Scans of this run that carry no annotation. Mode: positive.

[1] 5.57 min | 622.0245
125.9948; 8.6
181.9888; 11.8
244.9260; 8.2
254.9317; 10.9
269.9413; 10.9
309.9518; 19.1
399.9951; 7.7
413.9714; 8.2
429.1774; 13.2
449.3781; 9.5
464.8492; 10.5
467.7495; 10.9
477.9358; 11.8
478.2720; 10.9
506.7426; 10.0
512.2849; 11.8
537.9943; 12.7
540.0153; 31.4
543.4686; 10.0
551.8881; 14.1
558.0121; 11.8
622.0251; 100.0

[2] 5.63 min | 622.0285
121.0145; 8.9
191.9623; 7.1
227.9249; 12.6
243.9435; 8.2
257.0432; 10.0
266.9713; 9.3
289.9428; 7.8
327.3489; 10.0
331.9483; 10.0
332.9566; 13.4
352.9625; 11.5
378.9037; 9.3
393.9725; 7.4
417.0099; 7.1
477.4120; 11.2
479.0025; 7.8
518.4018; 11.5
526.9094; 8.9
536.2168; 8.2
540.0045; 10.0
581.1505; 9.7
622.0300; 100.0

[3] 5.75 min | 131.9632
86.0993; 9.4
113.9698; 10.4
121.9651; 100.0
123.9609; 4.7
125.9517; 8.0
131.9617; 19.4

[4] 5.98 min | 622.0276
125.9876; 15.5
131.9580; 11.6
136.9661; 12.6
185.9756; 10.6
226.9761; 13.5
227.9438; 9.7
229.9935; 17.4
246.9223; 14.0
292.9280; 10.6
329.8011; 11.6
339.2097; 15.0
351.9517; 15.9
366.7986; 12.6
389.8595; 12.1
401.4016; 21.7
407.1018; 15.5
459.1067; 10.1
477.9927; 10.1
539.4087; 10.6
585.9623; 11.1
603.0557; 12.1
622.0329; 100.0

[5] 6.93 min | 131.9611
90.9472; 9.5
103.9480; 6.3
104.9458; 3.7
109.9382; 6.1
121.9638; 100.0
123.9461; 5.2
123.9626; 16.7
127.9523; 8.4
131.9617; 7.2

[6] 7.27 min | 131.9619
107.9399; 5.4
121.9655; 100.0
122.0691; 3.7
122.1042; 4.1
131.9599; 34.9

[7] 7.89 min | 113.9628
91.0019; 44.4
91.9962; 10.9
95.0859; 7.0
100.0058; 10.0
100.9427; 4.3
103.0085; 10.9
113.9629; 100.0

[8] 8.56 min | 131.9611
80.9300; 3.4
103.9427; 5.1
121.9646; 100.0
122.9721; 3.1
123.9546; 6.4
129.0301; 4.3
131.9587; 24.6

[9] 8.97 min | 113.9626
81.9934; 72.5
90.9472; 87.4
91.0001; 100.0
91.9982; 27.6
100.0058; 38.6
102.0067; 19.7
102.8645; 15.0
102.9214; 9.4
103.0078; 54.3
104.0086; 26.0
113.9608; 39.4

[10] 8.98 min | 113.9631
81.9958; 13.7
86.9935; 14.9
90.9475; 12.5
91.0001; 100.0
91.9961; 15.5
100.0058; 28.0
102.0082; 29.8
103.0052; 14.3
104.0056; 16.7
107.9602; 10.1
113.9635; 99.4

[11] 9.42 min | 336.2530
80.9526; 11.1
140.0344; 6.4
175.9971; 13.2
178.1236; 9.4
195.0873; 30.8
196.0840; 6.0
224.1265; 39.3
225.1307; 17.1
244.9722; 9.4
313.8360; 5.6
315.8519; 6.0
336.2559; 100.0

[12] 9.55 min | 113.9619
82.9995; 18.6
89.9313; 9.0
89.9504; 13.6
90.0673; 18.6
90.9437; 7.3
91.0011; 100.0
92.0000; 18.1
100.0065; 46.9
103.0105; 16.9
111.0133; 13.0
113.9649; 23.2

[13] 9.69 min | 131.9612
105.9565; 2.5
121.9660; 100.0
122.9667; 2.7
123.9669; 2.1
131.9622; 30.7

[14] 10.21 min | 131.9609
97.0162; 2.2
103.9549; 3.0
121.9661; 100.0
123.9643; 3.2
131.9609; 28.3

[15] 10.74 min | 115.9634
82.9236; 21.3
82.9957; 42.5
83.9955; 35.0
92.0033; 48.8
92.9993; 100.0
101.9999; 37.5
104.0016; 15.0
115.9627; 56.2

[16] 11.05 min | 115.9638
74.9329; 25.0
82.9924; 28.9
88.9926; 19.2
91.9992; 100.0
92.9984; 25.0
95.0009; 30.8
101.0022; 37.5
105.0069; 18.3
115.9658; 38.5

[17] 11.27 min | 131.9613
121.9656; 100.0
123.9637; 10.4
131.9610; 27.9

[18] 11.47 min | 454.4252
136.0994; 6.3
137.0599; 7.1
138.1314; 20.2
155.1810; 6.8
166.1203; 33.3
184.1342; 40.3
206.0016; 9.5
226.8679; 6.3
256.9032; 6.5
268.3008; 9.8
270.3232; 20.7
271.3256; 6.8
276.1173; 10.6
297.9507; 7.4
362.2390; 6.8
362.9137; 8.4
413.9904; 6.3
431.9100; 7.9
436.4137; 100.0
437.4203; 19.9
447.3343; 10.1
454.4309; 73.8

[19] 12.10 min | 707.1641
191.0081; 4.9
223.0730; 6.1
242.8324; 3.6
268.0035; 5.1
268.9886; 4.2
300.8998; 4.2
301.0538; 10.0
327.0519; 4.0
344.0411; 3.8
356.0697; 7.8
359.0215; 4.7
376.8995; 3.8
377.7786; 4.4
422.7030; 3.4
430.1137; 7.0
441.2071; 4.2
448.1271; 3.6
522.7568; 4.9
548.8455; 4.0
651.3627; 3.4
705.4955; 4.9
707.1725; 100.0

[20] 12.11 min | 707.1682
207.0284; 6.8
225.0419; 7.6
227.0193; 5.9
278.0012; 6.2
284.9973; 5.4
297.0337; 6.2
299.0677; 7.3
303.9216; 5.4
337.1070; 8.7
357.0575; 6.5
371.0864; 8.7
372.0959; 8.2
391.3216; 5.1
405.0909; 6.2
405.1968; 5.9
432.1070; 6.2
450.8258; 5.6
507.1848; 5.6
589.3889; 5.9
596.7326; 5.4
705.1192; 7.6
707.1689; 100.0

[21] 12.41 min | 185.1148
101.0692; 12.3
116.9716; 7.9
117.9786; 10.5
121.9598; 12.7
135.9712; 12.7
139.9880; 8.3
141.0030; 11.4
143.9589; 8.3
145.9498; 7.9
148.9586; 8.3
148.9752; 12.7
161.9712; 14.5
162.9945; 9.6
169.9449; 6.6
172.0416; 15.4
172.9878; 8.3
175.0017; 9.6
181.1187; 5.3
181.9809; 24.1
185.1158; 100.0

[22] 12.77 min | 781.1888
149.0479; 6.5
195.0947; 6.5
208.0293; 13.4
223.0660; 12.4
230.0481; 9.6
267.0042; 9.3
268.9846; 6.5
283.0302; 7.2
286.0124; 13.6
300.0630; 6.9
341.0177; 8.4
355.0680; 7.7
356.0634; 6.9
361.0367; 13.2
371.1093; 7.2
372.1057; 8.4
373.1012; 13.9
431.1224; 6.5
446.1662; 6.9
505.1208; 8.6
607.5856; 6.5
781.1863; 100.0

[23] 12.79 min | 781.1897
168.0497; 5.2
170.0333; 3.4
209.0487; 5.3
223.0654; 5.7
225.0535; 5.8
227.0349; 3.4
281.0647; 3.8
287.0078; 3.2
299.0515; 7.8
361.0291; 3.5
371.0965; 9.5
372.0956; 5.1
373.1071; 4.7
386.9050; 3.4
418.0328; 3.1
430.0870; 3.6
443.2348; 3.5
447.1268; 6.0
470.0364; 3.1
736.7575; 3.9
779.4958; 3.6
781.1903; 100.0

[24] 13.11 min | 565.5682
168.0372; 2.8
210.8652; 3.6
220.0712; 4.4
273.9206; 6.8
281.2350; 3.1
281.3052; 8.1
282.2791; 100.0
283.2821; 15.3
285.8805; 5.4
299.3079; 15.8
300.3194; 2.9
309.3289; 5.5
310.3123; 82.3
311.3141; 16.7
312.3095; 4.7
317.1207; 3.1
327.3308; 9.3
457.1172; 3.1
526.9543; 4.2
531.0959; 2.8
563.3621; 3.4
565.5707; 50.2

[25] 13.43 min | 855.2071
209.0139; 11.6
225.0493; 9.7
266.9944; 7.2
281.0480; 14.8
285.0056; 20.8
299.0669; 22.7
299.2469; 8.6
355.0696; 16.0
356.0623; 13.0
357.0667; 6.9
358.0710; 7.9
359.0397; 7.6
371.0981; 16.2
372.1081; 18.3
374.0793; 10.7
429.0882; 9.7
447.1146; 12.3
448.1205; 7.6
505.1025; 7.9
801.2698; 6.9
851.5469; 7.9
855.2078; 100.0

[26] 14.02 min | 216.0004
80.9485; 6.7
87.9752; 56.1
105.9897; 11.3
133.9296; 20.5
159.0790; 10.0
165.9984; 10.9
170.9612; 11.3
173.9888; 100.0
174.9928; 18.0
176.0876; 6.3
182.0473; 14.6
192.9532; 10.0
193.0045; 15.1
205.1372; 7.1

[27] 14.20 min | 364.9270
80.9473; 5.9
86.0670; 9.8
117.9572; 8.3
137.0608; 6.2
141.0204; 8.3
152.9675; 13.1
190.9033; 7.7
193.9938; 5.6
212.9020; 7.7
235.9547; 6.5
237.9825; 7.4
240.9639; 8.0
265.1434; 5.0
275.9107; 5.0
309.0865; 6.2
309.1273; 4.7
322.9825; 5.9
346.1018; 7.4
347.1252; 5.9
363.1708; 5.9
363.2142; 8.0
364.9282; 100.0

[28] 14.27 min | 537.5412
148.9426; 2.7
201.0367; 2.2
205.0401; 3.2
242.9390; 2.2
254.2442; 2.1
281.2990; 16.7
282.2803; 100.0
283.2825; 18.3
284.2857; 3.0
295.1065; 2.4
299.3056; 12.3
364.9331; 2.3
387.0172; 2.2
390.1580; 2.2
420.0068; 2.3
495.0858; 2.1
535.0372; 2.1
535.3818; 2.3
537.5411; 54.1

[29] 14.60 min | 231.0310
121.9541; 12.0
131.0608; 9.4
131.9624; 9.8
139.9762; 12.8
148.9771; 75.2
150.9762; 21.4
154.1604; 13.2
158.9689; 13.2
170.0738; 9.8
171.9407; 17.9
171.9926; 100.0
172.9957; 19.2
173.0915; 9.4
173.9909; 50.0
181.0078; 20.9
184.8839; 20.1
189.0175; 14.1
189.1079; 9.4
201.0225; 10.3
207.0221; 12.0
210.9007; 15.4
231.0301; 23.5

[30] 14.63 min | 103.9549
103.1351; 100.0

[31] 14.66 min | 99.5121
79.0020; 8.2
79.9962; 6.3
83.9951; 5.6
87.0047; 8.2
88.0031; 63.4
88.0227; 8.0
89.0020; 35.4
91.0077; 6.3
97.0097; 100.0
98.0067; 58.3

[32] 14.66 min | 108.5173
77.9987; 6.7
79.0170; 8.6
80.9297; 16.2
87.0048; 19.0
89.9527; 8.6
95.0309; 9.5
96.0105; 9.2
98.0126; 100.0
98.9438; 10.8
99.9495; 5.7

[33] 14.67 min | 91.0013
78.9998; 26.0
84.9941; 2.3
87.0034; 2.4
88.0039; 100.0
89.0019; 33.5

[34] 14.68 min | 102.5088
79.0159; 36.9
81.9965; 27.9
82.9267; 6.5
82.9938; 5.9
83.9979; 8.5
84.9587; 8.8
88.0216; 49.9
89.0203; 9.4
89.9951; 7.6
91.0007; 94.1
91.0212; 12.0
92.0008; 27.0
93.0037; 11.4
97.0301; 30.2
100.0063; 100.0
101.0052; 50.7

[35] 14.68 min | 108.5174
77.9986; 20.3
80.9338; 13.5
87.0048; 100.0
90.9456; 19.5
96.0093; 18.0
97.1176; 19.5
97.9517; 19.5
98.0153; 68.4
98.9473; 12.8
99.9460; 18.8
100.9334; 15.0
106.0318; 20.3

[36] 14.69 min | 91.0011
78.9993; 12.4
79.0193; 6.7
79.9957; 5.6
83.9956; 4.3
84.9936; 4.5
87.0031; 7.6
88.0044; 100.0
89.0021; 36.7

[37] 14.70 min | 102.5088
79.0169; 80.0
81.9991; 7.4
82.9935; 3.3
87.9907; 7.2
88.0221; 100.0
91.0005; 69.5
91.0265; 7.7
91.9994; 40.5
93.0104; 8.6
93.9588; 5.6
94.0094; 5.8
97.0308; 5.6
98.8966; 4.4
98.9972; 5.1
100.0067; 28.8
100.0330; 4.0

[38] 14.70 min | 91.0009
78.9980; 9.4
79.0204; 8.7
79.9960; 13.0
83.9966; 23.6
84.9453; 4.8
85.0181; 5.8
88.0042; 100.0
88.0218; 12.5
89.0018; 21.2
91.0037; 6.7

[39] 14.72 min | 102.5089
79.0195; 36.3
81.0185; 5.2
81.9928; 3.4
82.9368; 3.2
86.9975; 6.8
88.0230; 100.0
91.0009; 36.9
91.0240; 6.1
91.9990; 26.3
93.0037; 14.4
96.9953; 4.1
97.0276; 17.3
97.0579; 3.6
100.0053; 17.1
101.0054; 6.1

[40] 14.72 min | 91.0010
78.9988; 14.6
79.0194; 14.2
80.0107; 7.0
83.9960; 10.1
87.0046; 41.5
88.0042; 100.0
88.0243; 8.2
89.0005; 13.9

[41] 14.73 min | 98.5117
77.9963; 17.5
82.9978; 13.7
87.0058; 100.0
87.9931; 11.3
88.0065; 14.1
88.9984; 10.4
90.0106; 15.1
90.9461; 19.8
90.9868; 13.7
94.9420; 11.8
95.8743; 9.0
95.9606; 7.1
96.0098; 97.2
97.0082; 32.5

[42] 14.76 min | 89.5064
77.9979; 13.0
86.0064; 8.3
87.0040; 100.0
88.0041; 2.6

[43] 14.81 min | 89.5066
77.9994; 13.6
79.0169; 2.9
82.9968; 2.8
87.0032; 100.0

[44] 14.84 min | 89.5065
77.9991; 14.5
86.0064; 5.6
87.0041; 100.0
88.0048; 3.6

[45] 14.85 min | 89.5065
77.9986; 19.9
82.9959; 3.5
86.0069; 8.8
87.0041; 100.0
88.0028; 4.8

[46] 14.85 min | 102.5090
79.0185; 44.4
79.0728; 9.7
88.0232; 100.0
88.1223; 5.1
97.0269; 33.9

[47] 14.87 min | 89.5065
76.9987; 2.7
77.9983; 18.5
82.9952; 3.8
86.0053; 5.1
87.0036; 100.0

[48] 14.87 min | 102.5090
75.9470; 10.2
76.9304; 6.3
79.0175; 29.8
88.0232; 100.0

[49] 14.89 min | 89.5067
77.9979; 16.7
86.0066; 3.1
87.0035; 100.0

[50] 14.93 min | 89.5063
77.0030; 3.1
77.9986; 21.7
86.0038; 2.2
87.0034; 100.0

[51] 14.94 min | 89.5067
77.9984; 13.3
82.9963; 2.6
86.0066; 3.6
87.0036; 100.0

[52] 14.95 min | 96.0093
77.9986; 26.0
78.0908; 2.4
78.9860; 3.0
85.0067; 2.1
87.0041; 100.0
87.0500; 2.9
88.0048; 6.2
89.0015; 4.7
90.9474; 5.9
90.9886; 2.7
90.9992; 3.1
92.0008; 7.5
96.0082; 27.8

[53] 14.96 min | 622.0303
185.9517; 9.5
195.9128; 10.9
207.9277; 10.0
209.9350; 10.4
212.9823; 8.6
232.9193; 11.8
238.9773; 16.3
247.9334; 10.4
248.9243; 14.0
252.9259; 12.2
254.9310; 11.8
269.9393; 9.1
271.9287; 9.1
272.9437; 16.7
287.9409; 12.7
289.9492; 10.4
308.9305; 10.4
352.0179; 9.1
400.2430; 11.8
540.0101; 10.0
614.0922; 15.8
622.0286; 100.0

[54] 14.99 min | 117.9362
77.9951; 15.3
80.9996; 9.5
82.9959; 11.8
86.0049; 16.8
87.0051; 56.5
88.0039; 23.7
89.0019; 12.6
92.9968; 11.5
94.9428; 11.1
95.9394; 10.7
96.0075; 31.3
98.0061; 14.5
99.9505; 14.5
100.9455; 9.2
101.9398; 8.0
102.0038; 10.3
105.9329; 8.4
105.9626; 8.0
106.0155; 11.8
107.9295; 12.2
113.9620; 100.0
115.9639; 13.7

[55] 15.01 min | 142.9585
90.9476; 6.7
103.9570; 7.3
112.9528; 9.6
113.9632; 14.6
114.9658; 6.4
116.9490; 12.1
117.9460; 8.3
121.9671; 100.0
122.9687; 7.0
123.0008; 5.1
130.9691; 12.7
131.9616; 23.6
133.0477; 4.8
140.9282; 5.7
140.9480; 7.6

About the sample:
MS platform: maXis 4G
Run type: blank
Study: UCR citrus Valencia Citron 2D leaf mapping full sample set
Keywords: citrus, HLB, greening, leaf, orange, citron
